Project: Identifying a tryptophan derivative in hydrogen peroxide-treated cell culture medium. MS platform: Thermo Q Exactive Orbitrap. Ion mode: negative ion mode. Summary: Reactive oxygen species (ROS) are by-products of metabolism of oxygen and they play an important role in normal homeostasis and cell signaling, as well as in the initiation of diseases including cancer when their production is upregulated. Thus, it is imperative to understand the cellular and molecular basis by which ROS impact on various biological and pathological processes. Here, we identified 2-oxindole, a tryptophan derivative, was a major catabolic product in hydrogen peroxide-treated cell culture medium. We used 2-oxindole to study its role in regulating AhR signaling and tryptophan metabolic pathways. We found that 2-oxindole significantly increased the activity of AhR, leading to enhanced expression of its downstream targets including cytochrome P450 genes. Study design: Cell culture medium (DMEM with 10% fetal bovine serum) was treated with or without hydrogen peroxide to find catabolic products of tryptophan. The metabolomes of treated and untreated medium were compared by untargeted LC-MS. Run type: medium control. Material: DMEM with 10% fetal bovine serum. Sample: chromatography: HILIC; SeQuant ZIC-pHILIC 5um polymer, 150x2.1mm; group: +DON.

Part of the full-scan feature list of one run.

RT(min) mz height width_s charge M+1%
13.90 107.0240 2.5e4 8 - -
13.95 96.9507 2.7e4 8 - -
13.97 238.9006 3.7e4 36 - -
13.99 159.0669 2.0e4 10 - -
13.99 171.0668 1.7e4 10 - -
14.02 96.9413 1.2e5 15 - -
14.02 93.0179 4.6e4 105 - -
14.02 139.0390 1.8e4 26 - -
14.04 97.0110 2.1e4 7 - -
14.04 224.9060 1.9e4 33 - -
14.06 191.0190 2.5e4 79 - -
14.06 96.9851 2.2e4 18 - -
14.06 356.8887 1.8e4 33 - -
14.09 168.9804 1.1e5 14 - -
14.09 426.8801 4.8e4 25 1 19
14.11 93.0178 4.3e4 17 - -
14.11 622.9945 2.1e4 78 1 32
14.14 612.1426 9.0e4 15 - -
14.14 613.1397 6.1e4 15 1 39
14.14 349.9024 5.3e4 29 - -
14.14 617.1664 4.7e4 15 - -
14.14 308.0790 4.5e4 11 - -
14.14 310.5875 2.2e4 15 - -
14.16 310.0855 1.4e5 15 - -
14.16 114.9352 1.2e5 311 - -
14.16 619.1730 9.4e4 15 1 38
14.16 271.9249 9.1e4 30 1 22
14.16 330.8922 7.7e4 25 - -
14.16 616.1628 7.3e4 15 - -
14.16 91.0389 6.8e4 30 - -
14.16 305.5671 6.2e4 17 1 24
14.16 611.1458 6.1e4 15 - -
14.16 306.0654 4.7e4 14 2 21
14.16 307.5771 4.7e4 15 - -
14.16 305.0688 4.4e4 14 - -
14.16 618.1703 3.2e4 14 - -
14.18 309.0822 7.5e4 15 2 29
14.18 253.9142 3.9e4 26 - -
14.18 452.8769 2.1e4 26 - -
14.20 350.8994 3.9e4 29 - -
14.20 308.5805 3.0e4 15 - -
14.20 136.8621 2.0e4 10 - -
14.23 94.9966 4.5e4 16 - -
14.23 156.9259 2.2e4 49 - -
14.25 272.9217 7.4e4 30 - -
14.25 332.8813 2.0e4 29 - -
14.27 189.0397 1.8e4 14 - -
14.29 205.8319 2.3e4 45 - -
14.29 350.8919 2.1e4 28 - -
14.29 192.9473 1.7e4 33 - -
14.29 254.8656 1.7e4 34 - -
14.29 247.0570 1.7e4 10 - -
14.31 272.9144 7.9e4 30 - -
14.31 244.9521 1.8e4 11 - -
14.31 136.8620 1.7e4 6 - -
14.34 264.9424 8.0e4 14 - -
14.34 166.9742 4.8e4 14 - -
14.34 262.9532 3.5e4 10 - -
14.34 203.8338 2.5e4 41 - -
14.36 210.9718 8.3e4 8 - -
14.36 366.9272 2.4e4 11 - -
14.38 288.9497 1.2e5 8 - -
14.38 200.9857 4.2e4 19 - -
14.38 186.9642 3.7e4 8 - -
14.38 287.9533 3.4e4 10 - -
14.38 228.9207 2.7e4 8 - -
14.38 209.9754 2.4e4 8 - -
14.38 208.9367 2.4e4 7 - -
14.38 270.9389 2.2e4 8 - -
14.41 216.9184 1.2e5 36 - -
14.41 158.9336 7.8e4 35 - -
14.41 254.9036 7.6e4 42 - -
14.41 336.8685 3.9e4 22 - -
14.41 374.8992 2.8e4 30 1 25
14.41 296.9217 2.8e4 30 - -
14.41 218.9439 2.3e4 32 - -
14.41 260.8733 1.9e4 29 - -
14.41 358.8408 1.7e4 7 - -
14.43 175.9362 6.4e4 51 - -
14.43 238.8911 6.3e4 14 - -
14.43 352.8333 2.6e4 22 - -
14.43 434.8353 2.1e4 8 - -
14.43 186.9546 1.9e4 5 - -
14.45 91.0389 7.5e4 11 - -
14.45 238.8786 3.0e4 10 - -
14.45 338.8547 2.9e4 17 - -
14.48 336.8591 1.8e5 20 - -
14.48 218.9047 1.2e5 20 - -
14.48 80.0106 5.3e4 27 - -
14.48 96.9238 3.3e4 17 - -
14.48 122.9924 1.9e4 32 - -
14.50 434.8264 5.7e4 16 - -
14.50 456.8089 4.5e4 20 - -
14.50 436.8109 1.8e4 16 - -
14.52 194.8756 1.0e5 5 - -
14.52 198.9268 4.4e4 15 - -
14.52 316.8727 4.3e4 15 - -
14.52 272.9049 3.0e4 15 - -
14.52 91.0365 2.5e4 24 - -
14.52 332.8380 2.5e4 16 - -
